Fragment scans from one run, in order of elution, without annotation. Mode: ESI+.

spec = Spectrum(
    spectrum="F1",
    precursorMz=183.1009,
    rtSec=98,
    peakList=[(74.9239,10),(97.9667,10),(113.9619,11),(126.9688,18),(126.9935,11),(141.9537,17),(145.9575,12),(159.9720,31),(160.9761,15),(165.0546,12),(165.9713,17),(167.1040,16),(170.0526,10),(183.0983,100)]
)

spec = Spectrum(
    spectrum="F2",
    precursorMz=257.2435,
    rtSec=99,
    peakList=[(135.1174,33),(160.9809,23),(163.8598,4),(167.1449,26),(171.1388,27),(185.1502,28),(196.9049,23),(201.0543,33),(214.1001,31),(222.9587,24),(244.9974,33),(254.9502,27),(257.2471,100)]
)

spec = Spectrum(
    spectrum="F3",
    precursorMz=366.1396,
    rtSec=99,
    peakList=[(188.0732,30),(199.8342,37),(205.1017,26),(208.2233,25),(221.0873,21),(251.0815,20),(313.1994,24),(321.1997,24),(324.9991,28),(351.8468,18),(366.1418,100)]
)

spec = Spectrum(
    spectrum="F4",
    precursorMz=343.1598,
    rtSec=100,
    peakList=[(105.0032,59),(105.0307,53),(105.0480,16),(106.0356,54),(110.0343,42),(163.0741,100),(187.1885,20),(213.0994,53),(239.1356,60),(255.0297,37),(297.1581,19),(301.1582,54),(302.0120,32),(304.8480,59)]
)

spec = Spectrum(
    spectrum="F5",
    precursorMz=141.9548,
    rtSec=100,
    peakList=[(97.9823,33),(107.0855,47),(113.9582,21),(123.8616,37),(124.9694,19),(125.0962,100),(125.9880,46),(131.9550,36),(139.9795,42),(141.9550,60)]
)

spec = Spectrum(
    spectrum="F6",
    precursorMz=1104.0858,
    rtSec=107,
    peakList=[(166.1763,27),(181.0851,40),(183.0958,100),(261.7129,7),(321.6852,11),(347.1699,48),(626.5538,24),(677.3380,5),(707.3654,41),(811.7724,11),(816.9751,37),(853.0918,27),(910.0160,38),(946.0480,11),(954.0723,15),(979.4879,30),(993.0579,38)]
)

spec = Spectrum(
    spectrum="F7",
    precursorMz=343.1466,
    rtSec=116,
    peakList=[(76.0773,38),(105.0342,96),(136.9047,22),(137.1354,35),(156.0321,37),(160.9505,43),(163.0742,100),(204.8652,29),(280.1010,35),(314.2181,25),(323.1073,19),(341.2596,43)]
)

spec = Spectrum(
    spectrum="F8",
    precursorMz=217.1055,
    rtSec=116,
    peakList=[(156.9658,35),(183.1019,52),(196.9384,37),(197.0249,48),(199.1398,55),(215.0126,44),(217.1039,100)]
)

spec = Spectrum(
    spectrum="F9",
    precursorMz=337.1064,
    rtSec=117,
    peakList=[(159.9194,6),(169.9614,2),(183.1046,5),(227.0277,7),(227.1415,7),(249.0672,8),(251.0973,9),(253.0850,6),(253.9818,6),(279.1890,8),(287.1161,10),(289.9492,2),(293.0586,6),(293.8803,10),(306.1037,8),(317.0575,10),(319.2372,6),(335.2472,9),(337.1070,100)]
)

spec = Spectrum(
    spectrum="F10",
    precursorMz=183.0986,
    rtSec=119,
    peakList=[(97.9705,11),(100.9378,15),(110.0322,14),(121.1038,9),(123.0455,7),(126.9641,13),(130.9715,13),(134.9417,13),(141.9595,34),(142.1306,4),(159.9658,7),(160.9813,14),(166.9607,14),(179.0019,12),(180.9457,5),(183.1008,100)]
)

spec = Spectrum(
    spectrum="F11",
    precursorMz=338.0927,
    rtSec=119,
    peakList=[(179.0711,81),(236.8849,100),(287.9735,89),(292.9360,100),(296.0373,54),(319.0382,44),(331.0442,52),(331.2217,65),(335.2218,70),(335.2509,96),(335.9401,78),(336.1553,80)]
)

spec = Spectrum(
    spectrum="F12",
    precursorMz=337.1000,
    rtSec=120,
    peakList=[(100.9639,80),(129.1060,96),(137.1309,75),(154.0917,64),(160.0254,49),(168.9770,76),(183.0294,73),(189.0779,58),(204.8312,45),(219.0592,60),(225.1098,82),(232.8042,29),(244.9977,53),(262.8863,75),(279.1162,71),(291.0963,100),(296.9080,71),(329.1822,60),(332.9557,42),(334.3481,44),(335.2273,82)]
)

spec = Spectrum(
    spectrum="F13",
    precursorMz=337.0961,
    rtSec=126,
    peakList=[(120.9856,61),(124.0056,79),(144.0615,36),(210.9203,66),(237.0352,66),(237.1118,61),(240.8717,63),(248.9543,52),(275.2755,43),(295.1443,54),(311.1845,66),(316.8983,84),(317.7457,100),(321.3177,41),(335.1484,54),(335.2147,55)]
)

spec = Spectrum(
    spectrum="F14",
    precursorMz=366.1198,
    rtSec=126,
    peakList=[(75.9194,46),(79.8982,52),(134.9718,61),(158.9345,55),(207.0561,57),(242.0748,93),(275.0873,88),(282.9698,82),(288.0986,79),(303.2413,48),(309.1689,50),(309.9393,64),(321.8566,70),(323.2185,71),(324.9024,62),(326.8714,61),(346.9585,59),(348.9596,55),(356.1873,84),(363.1058,79),(363.1703,46),(363.3183,100)]
)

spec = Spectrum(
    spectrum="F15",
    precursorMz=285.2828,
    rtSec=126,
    peakList=[(141.9836,3),(142.0168,17),(150.0103,25),(155.0492,12),(181.0476,20),(209.1176,15),(215.2054,19),(221.1289,18),(243.0575,19),(254.0994,13),(256.0830,19),(263.0024,6),(265.2375,12),(267.2593,18),(268.2671,12),(283.0837,15),(283.1205,17),(285.2799,100)]
)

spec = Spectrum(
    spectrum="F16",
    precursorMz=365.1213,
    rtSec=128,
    peakList=[(171.1364,55),(207.8790,100),(215.1792,77),(218.8736,55),(238.9728,67),(257.2566,55),(260.8990,61),(264.1432,52),(283.9887,61),(299.3101,81),(299.9578,69),(301.1620,58),(324.1604,64),(336.2177,78),(340.8906,42),(341.1826,69),(348.0235,53),(350.2586,59),(354.0870,75),(360.2634,48),(363.0605,47),(363.2160,42)]
)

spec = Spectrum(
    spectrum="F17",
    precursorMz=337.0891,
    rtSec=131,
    peakList=[(98.9205,94),(102.8505,9),(109.0637,54),(125.0963,65),(166.9804,81),(181.0825,80),(204.2135,54),(237.9002,65),(239.0466,78),(241.0757,74),(243.0917,65),(251.1260,76),(252.9808,74),(256.1118,100),(292.1159,81),(295.1957,65),(306.1110,76),(313.2068,56),(315.1647,67),(317.2139,74),(319.0457,63),(335.1566,46)]
)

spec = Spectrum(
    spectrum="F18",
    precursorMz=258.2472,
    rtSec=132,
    peakList=[(111.1123,85),(122.8923,8),(124.0522,89),(129.9781,93),(145.1290,69),(161.0619,93),(180.9593,26),(196.9274,85),(217.8883,100),(219.0061,48),(219.1004,69),(226.7522,92),(239.1574,72)]
)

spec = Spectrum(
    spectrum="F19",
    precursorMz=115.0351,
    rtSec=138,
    peakList=[(93.4304,100)]
)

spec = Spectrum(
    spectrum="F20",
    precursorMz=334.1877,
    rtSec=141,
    peakList=[(196.1183,69),(199.1008,100),(215.1092,69),(225.1128,45),(231.9789,88),(254.8552,45),(266.0259,78),(270.1843,67),(271.9505,67),(311.3216,80),(312.8898,49),(313.7036,82),(318.8999,69)]
)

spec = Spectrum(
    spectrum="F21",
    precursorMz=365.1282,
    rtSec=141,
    peakList=[(183.0374,71),(183.1101,89),(189.2365,39),(235.0476,73),(241.7993,21),(243.0961,73),(272.0652,55),(327.0117,25),(333.3406,100),(342.1667,77),(342.3104,84),(348.0493,66),(362.2341,63)]
)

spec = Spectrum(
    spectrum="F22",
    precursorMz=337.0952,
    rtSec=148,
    peakList=[(94.0142,88),(142.0501,86),(156.0298,75),(183.8247,53),(193.0975,56),(198.1779,51),(207.1193,70),(218.9797,58),(219.1564,88),(225.1068,53),(226.0215,61),(227.0820,86),(248.0508,93),(258.1608,60),(266.1883,51),(279.9115,77),(293.8841,81),(295.2026,96),(297.0556,67),(308.1796,100),(317.2068,58),(319.6646,63)]
)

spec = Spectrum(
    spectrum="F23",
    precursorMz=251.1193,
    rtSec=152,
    peakList=[(97.0016,49),(113.0930,36),(115.9877,50),(194.1496,49),(200.1409,55),(212.9919,25),(229.0715,26),(234.9589,43),(245.9672,36),(249.1425,100)]
)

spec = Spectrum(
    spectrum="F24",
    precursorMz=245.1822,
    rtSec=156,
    peakList=[(106.0009,28),(113.0592,32),(134.9302,4),(135.0502,31),(137.0958,41),(171.1103,34),(197.0223,30),(197.1536,9),(226.1621,36),(243.0730,34),(243.1332,100),(243.1816,16),(243.2251,24),(243.2778,30)]
)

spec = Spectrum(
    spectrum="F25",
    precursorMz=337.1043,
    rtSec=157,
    peakList=[(133.1789,2),(146.8629,17),(165.0622,19),(167.0447,21),(212.0753,23),(220.0205,19),(223.0956,16),(241.8335,13),(259.1306,14),(277.1081,20),(293.0697,14),(294.0547,18),(337.1038,100)]
)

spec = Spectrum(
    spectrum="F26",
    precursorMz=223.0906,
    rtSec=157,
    peakList=[(141.9599,100),(165.1312,48),(167.0730,77),(207.0419,81),(221.0762,100)]
)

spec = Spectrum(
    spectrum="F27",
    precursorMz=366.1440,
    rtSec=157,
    peakList=[(86.9166,20),(243.0917,21),(252.0921,16),(255.7838,10),(278.0200,21),(291.0963,17),(303.1583,19),(322.2175,23),(323.2187,11),(347.3221,17),(366.1407,100)]
)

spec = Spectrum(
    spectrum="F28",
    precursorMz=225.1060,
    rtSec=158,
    peakList=[(107.9668,27),(119.0472,26),(124.1209,29),(151.0481,29),(151.9226,30),(164.0714,19),(169.0985,34),(185.0219,8),(193.9418,17),(205.1218,33),(207.0962,17),(209.0830,39),(223.0960,100)]
)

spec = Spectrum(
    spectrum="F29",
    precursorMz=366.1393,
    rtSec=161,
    peakList=[(123.0764,34),(141.8862,17),(176.8170,23),(182.0531,27),(193.0834,20),(225.8627,30),(226.2218,20),(260.0796,22),(261.1785,26),(268.7464,27),(282.1867,17),(283.1873,36),(293.0620,19),(300.1919,25),(317.0504,32),(319.2870,25),(333.1515,30),(343.0691,22),(347.3179,24),(363.7126,29),(364.2708,20),(366.1440,100)]
)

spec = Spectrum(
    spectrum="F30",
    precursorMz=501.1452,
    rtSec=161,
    peakList=[(113.0591,48),(121.0665,34),(209.0829,22),(225.1125,43),(227.1207,45),(233.0256,41),(261.1752,56),(280.0710,39),(299.1445,100),(323.2326,43),(333.0243,35),(356.9951,52),(365.1299,34),(391.1147,36),(410.9906,38),(413.0793,29),(437.8902,41),(443.0866,31),(444.9823,29),(445.1054,43),(479.1256,36),(499.2243,43)]
)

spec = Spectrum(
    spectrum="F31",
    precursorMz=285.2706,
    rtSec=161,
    peakList=[(97.9665,39),(109.1030,66),(141.9597,57),(143.0860,52),(144.0901,41),(187.0034,40),(189.0940,30),(209.0829,46),(210.8132,55),(214.0508,55),(239.0586,60),(243.2373,40),(246.0640,26),(246.8952,40),(251.0910,52),(265.1433,40),(268.1822,34),(270.0956,51),(283.1479,100)]
)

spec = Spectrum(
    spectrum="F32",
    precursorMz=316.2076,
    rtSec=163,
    peakList=[(102.0144,32),(102.0928,43),(105.0322,8),(133.1029,36),(136.0467,27),(149.0608,100),(193.0833,27),(199.0976,32),(209.0799,20),(222.1450,37),(244.1320,22),(259.1270,30),(296.0645,38),(316.2110,53)]
)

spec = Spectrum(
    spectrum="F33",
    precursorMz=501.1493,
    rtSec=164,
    peakList=[(89.0991,64),(118.0221,100),(122.0385,61),(156.0817,53),(221.0398,55),(273.9887,61),(285.1599,55),(293.1401,63),(298.9825,64),(299.1428,76),(300.1365,39),(305.1327,39),(371.2515,40),(396.1729,58),(413.1802,61),(417.0528,52),(417.8499,77),(436.1216,45),(444.0337,48),(461.1092,77),(485.4895,87),(499.2195,44)]
)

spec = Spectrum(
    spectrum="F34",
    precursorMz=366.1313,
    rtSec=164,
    peakList=[(101.0797,82),(120.0830,78),(123.0454,80),(145.0184,29),(157.0205,58),(161.9848,38),(166.0196,51),(185.1110,56),(204.9961,84),(209.0511,84),(218.8967,80),(229.2220,62),(231.2182,62),(235.0289,51),(240.1213,58),(251.9146,100),(277.8668,96),(286.3139,53),(334.7151,40),(336.0565,55)]
)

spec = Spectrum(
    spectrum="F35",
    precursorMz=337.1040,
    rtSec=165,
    peakList=[(110.1198,2),(161.0565,9),(189.0720,12),(192.1082,13),(195.0852,10),(223.0684,10),(225.0078,6),(225.1183,9),(239.8685,8),(261.9766,3),(287.9496,6),(319.1125,5),(334.3038,8),(335.1741,8),(335.2105,11),(337.1032,100)]
)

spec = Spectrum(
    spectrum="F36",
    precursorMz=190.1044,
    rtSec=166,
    peakList=[(107.9418,34),(124.0853,44),(128.0720,49),(144.1046,100),(147.9064,12),(153.0825,34),(161.0691,40),(167.9820,38)]
)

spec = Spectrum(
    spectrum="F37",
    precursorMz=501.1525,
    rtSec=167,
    peakList=[(123.0478,11),(128.9815,10),(137.0622,11),(148.0543,10),(179.0525,9),(181.0528,9),(181.0855,9),(187.0198,9),(275.0872,10),(286.1694,18),(293.1268,11),(298.1471,13),(299.1515,10),(337.1012,15),(339.1873,11),(359.7419,11),(369.9147,12),(391.3983,12),(399.0824,11),(423.1643,9),(448.0611,14),(501.1569,100)]
)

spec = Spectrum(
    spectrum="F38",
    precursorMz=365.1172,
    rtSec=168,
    peakList=[(123.0456,57),(129.0336,54),(139.0839,46),(150.8159,32),(155.0393,37),(167.0732,100),(168.0726,52),(181.0583,35),(185.0849,52),(188.1293,39),(190.0259,71),(265.0269,46),(266.1135,43),(299.0897,54),(307.1496,36),(313.0658,55),(323.0540,82),(343.1579,32),(345.8103,33),(359.1044,50),(362.1773,50),(363.1704,55)]
)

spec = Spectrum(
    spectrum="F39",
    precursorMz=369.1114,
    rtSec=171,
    peakList=[(187.1371,28),(195.2192,24),(201.0011,33),(217.0901,27),(241.0373,22),(253.7952,20),(263.1060,31),(272.0787,16),(283.2716,19),(303.1239,26),(323.8490,35),(339.7013,26),(351.1534,34),(367.0956,26),(367.1409,30),(369.1155,100)]
)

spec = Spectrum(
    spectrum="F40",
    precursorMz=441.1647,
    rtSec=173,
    peakList=[(92.8600,56),(97.8624,100),(114.8548,71),(127.1035,71),(136.0773,76),(197.1233,59),(233.0809,76),(239.1178,71),(244.1110,73),(263.1482,58),(265.1424,59),(268.1536,78),(283.1010,81),(295.1996,58),(304.0778,66),(320.1028,61),(350.7179,66),(407.2518,64),(421.1124,64),(427.7221,61),(439.1960,59),(439.2738,76)]
)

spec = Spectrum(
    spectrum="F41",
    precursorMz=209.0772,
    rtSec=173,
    peakList=[(125.0520,72),(151.1096,87),(153.0584,41),(153.1028,100),(165.0931,13),(191.0813,78),(191.1033,56),(193.0784,65),(193.1173,87),(207.1123,94)]
)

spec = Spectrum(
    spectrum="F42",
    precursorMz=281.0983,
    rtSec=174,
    peakList=[(115.0360,54),(119.0496,52),(127.0406,51),(144.0975,61),(163.0459,54),(171.0637,55),(183.0000,48),(200.9193,49),(220.8925,54),(223.0512,100),(223.0839,54),(242.8592,67),(243.1447,65),(247.1052,49),(248.0698,56),(250.0675,57),(259.0636,68),(263.0945,48),(265.1503,50),(268.0687,69),(279.1289,46),(279.1663,50)]
)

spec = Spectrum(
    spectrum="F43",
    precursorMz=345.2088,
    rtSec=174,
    peakList=[(105.0389,39),(111.1165,20),(127.0406,17),(139.0371,17),(163.0793,17),(175.0776,18),(181.0515,21),(185.0822,100),(187.1126,23),(211.0714,17),(215.0422,22),(215.0976,16),(221.0907,16),(225.0920,17),(250.0675,18),(251.1167,17),(259.0732,19),(295.0695,17),(311.1264,17),(311.1533,17),(329.0092,21),(343.0292,18)]
)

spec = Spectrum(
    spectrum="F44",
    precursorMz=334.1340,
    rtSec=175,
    peakList=[(123.0413,70),(149.0583,72),(149.0807,87),(159.0953,77),(168.0702,79),(170.0577,64),(173.1342,89),(180.1972,61),(187.0228,74),(191.0921,67),(191.1114,74),(201.9843,66),(221.0847,66),(227.2052,69),(241.0388,69),(254.0934,62),(262.1803,100),(281.1151,72),(291.9903,70),(299.1588,69),(314.2117,69),(319.1632,67)]
)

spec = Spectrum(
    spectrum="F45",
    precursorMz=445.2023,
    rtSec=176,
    peakList=[(145.0452,28),(157.1332,29),(172.0856,28),(186.1284,36),(187.1236,27),(197.1148,31),(199.1178,28),(247.1312,50),(265.1436,100),(284.1600,33),(309.3234,34),(337.0981,30),(390.6866,27),(396.2493,28),(404.1287,28),(406.1718,33),(410.1325,27),(413.1409,29),(439.1707,32),(442.1957,28),(443.1618,32),(445.2001,26)]
)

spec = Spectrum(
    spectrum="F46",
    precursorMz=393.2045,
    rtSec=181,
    peakList=[(106.9043,29),(161.0718,22),(165.0339,22),(167.9796,32),(197.0753,24),(209.0789,54),(209.1635,32),(232.1030,22),(254.1215,35),(272.0749,28),(279.1225,22),(289.3396,29),(313.0902,22),(332.1351,26),(341.1806,29),(352.2106,34),(357.0102,25),(361.0492,29),(377.1231,32),(391.1777,25),(391.2840,31),(393.2101,100)]
)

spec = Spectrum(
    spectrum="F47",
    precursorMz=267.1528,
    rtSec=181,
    peakList=[(104.8564,24),(115.0572,28),(125.0650,24),(128.0586,27),(141.9242,29),(151.0896,28),(155.0714,24),(159.0774,27),(161.1021,38),(179.1057,24),(190.0638,29),(207.0884,31),(220.1295,27),(225.0409,24),(229.2132,29),(233.1290,31),(247.1298,30),(248.1289,24),(249.1134,57),(251.1446,28),(265.1384,32),(267.1563,100)]
)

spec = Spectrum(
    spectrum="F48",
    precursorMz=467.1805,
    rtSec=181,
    peakList=[(191.1110,64),(199.0977,66),(203.0659,72),(209.0817,72),(239.1141,75),(243.0914,87),(243.1721,72),(264.1331,64),(267.1597,91),(269.1315,62),(281.1263,85),(295.1031,79),(299.1307,77),(302.0362,72),(318.1394,72),(339.1286,79),(371.0984,100),(376.1381,98),(383.1339,64),(385.1077,83),(410.0793,70),(414.0670,87)]
)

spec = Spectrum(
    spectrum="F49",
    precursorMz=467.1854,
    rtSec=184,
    peakList=[(99.9823,17),(132.0946,12),(147.0535,18),(151.0383,16),(169.0235,19),(226.1172,17),(232.0728,16),(240.0693,17),(250.0798,17),(263.8455,15),(267.1520,17),(273.0017,12),(283.1440,15),(293.1951,13),(297.0760,16),(305.1332,14),(312.2176,14),(375.2280,19),(413.1282,13),(419.1819,19),(429.2168,21),(467.1878,100)]
)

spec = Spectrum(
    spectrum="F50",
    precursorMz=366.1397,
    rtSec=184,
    peakList=[(88.9565,16),(111.9783,31),(155.0368,27),(174.0623,25),(177.0872,7),(194.9048,40),(199.1512,29),(200.9303,4),(240.1988,15),(252.0951,24),(307.0895,19),(310.1812,9),(320.1201,6),(327.0694,26),(342.1263,32),(342.2368,30),(364.1534,34),(364.2445,22),(366.1439,100)]
)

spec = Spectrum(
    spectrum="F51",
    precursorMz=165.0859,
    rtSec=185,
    peakList=[(109.0574,46),(109.0969,40),(135.9029,27),(136.0840,67),(137.1285,58),(144.0018,45),(146.9400,31),(163.0786,100),(165.0851,53)]
)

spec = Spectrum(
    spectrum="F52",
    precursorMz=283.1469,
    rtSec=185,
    peakList=[(89.9070,24),(99.0788,22),(122.0761,23),(128.0632,26),(141.0341,30),(147.1210,26),(155.9849,19),(158.9495,24),(167.1067,25),(195.1160,20),(195.1800,22),(199.0922,24),(224.1402,24),(225.0231,19),(227.0189,23),(227.1449,22),(227.8413,28),(242.1615,20),(247.1362,20),(251.0817,26),(265.0722,27),(281.1345,100)]
)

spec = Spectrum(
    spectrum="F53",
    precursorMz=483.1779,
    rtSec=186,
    peakList=[(127.0675,55),(137.0661,54),(138.0671,70),(161.0645,51),(172.0699,56),(197.0755,51),(221.0512,63),(225.1171,57),(245.0850,54),(250.0760,88),(259.3038,60),(267.1292,65),(269.1385,53),(281.1486,62),(314.1622,51),(343.1249,53),(364.1385,52),(467.1733,52),(476.2423,54),(481.1238,57),(481.2279,86),(481.2694,100)]
)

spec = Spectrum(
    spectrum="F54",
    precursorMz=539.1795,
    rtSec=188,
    peakList=[(124.0543,32),(166.0581,28),(181.0436,47),(210.0711,29),(218.0790,25),(222.1035,28),(255.0423,27),(281.1390,42),(282.0901,28),(307.1701,28),(334.1184,32),(341.1400,29),(358.1014,27),(365.1754,39),(366.1269,28),(460.6864,29),(477.2932,29),(498.5257,26),(520.2077,28),(521.3114,27),(537.2993,30),(539.1864,100)]
)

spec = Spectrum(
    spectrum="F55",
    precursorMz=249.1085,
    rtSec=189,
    peakList=[(123.0477,38),(128.0653,45),(130.0414,33),(131.0853,47),(146.0702,31),(157.0672,40),(160.0830,34),(186.0655,53),(191.0229,42),(193.0335,45),(193.8002,35),(209.9470,33),(210.1143,34),(213.0441,41),(213.1080,81),(231.0609,36),(233.1501,42),(242.0807,17),(247.0947,100),(249.1114,73)]
)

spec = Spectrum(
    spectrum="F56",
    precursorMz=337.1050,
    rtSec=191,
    peakList=[(165.0877,8),(191.0038,6),(223.0955,8),(225.1097,7),(249.1207,6),(263.0024,6),(267.1046,6),(279.1260,7),(281.0913,9),(289.2145,8),(295.1272,9),(295.8456,10),(301.3104,8),(303.1997,9),(305.0880,8),(306.0795,10),(306.1074,9),(335.1110,7),(335.1636,6),(335.1964,6),(335.2584,6),(337.1056,100)]
)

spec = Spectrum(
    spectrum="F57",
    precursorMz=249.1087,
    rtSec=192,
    peakList=[(98.9044,58),(115.0549,66),(131.0841,77),(133.0661,75),(141.0812,55),(143.0549,69),(144.0852,61),(156.9731,73),(161.0969,73),(171.0684,91),(186.0491,78),(187.0413,86),(201.0540,58),(204.0795,62),(205.1158,70),(207.1074,100),(213.1109,80),(217.1452,64),(220.1471,87),(222.1182,58),(234.1205,77),(237.0961,100)]
)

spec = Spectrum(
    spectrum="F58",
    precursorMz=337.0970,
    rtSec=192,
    peakList=[(125.0961,59),(133.0592,70),(155.0787,54),(165.0618,66),(189.0583,48),(192.0282,77),(203.0544,66),(214.0737,51),(223.1249,65),(234.1083,70),(267.0977,58),(279.1489,100),(293.0345,49),(294.2111,46),(296.0310,59),(304.2433,51),(306.0930,79),(307.0967,55),(314.0944,76),(316.3807,46),(335.1413,92),(335.2251,46)]
)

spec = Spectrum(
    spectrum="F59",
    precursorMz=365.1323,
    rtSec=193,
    peakList=[(122.0825,70),(136.1627,63),(167.0650,72),(195.0435,60),(205.0872,62),(222.0678,63),(223.0982,50),(236.0766,62),(243.0933,65),(251.1286,62),(260.0826,57),(297.1098,52),(321.1031,85),(321.2101,52),(329.9295,60),(331.2213,77),(346.2354,100),(348.1825,57),(353.1581,57),(363.1660,77),(363.1963,52),(363.2494,78)]
)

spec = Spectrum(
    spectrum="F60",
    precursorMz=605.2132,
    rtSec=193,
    peakList=[(128.8706,8),(139.0859,7),(183.0559,7),(217.0953,7),(223.9044,8),(262.0892,7),(263.0213,7),(264.1296,9),(271.1332,8),(299.0869,8),(302.0047,7),(321.2136,8),(331.1126,7),(389.1329,8),(401.2198,8),(429.1500,7),(497.6951,10),(513.1903,7),(520.1801,7),(573.1161,8),(603.1931,39),(605.2159,100)]
)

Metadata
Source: Homo sapiens
Acquired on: maXis
Method: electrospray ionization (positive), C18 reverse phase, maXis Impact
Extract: ethanol-water (1:1)
Clinical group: healthy
Material: skin swab
Dataset: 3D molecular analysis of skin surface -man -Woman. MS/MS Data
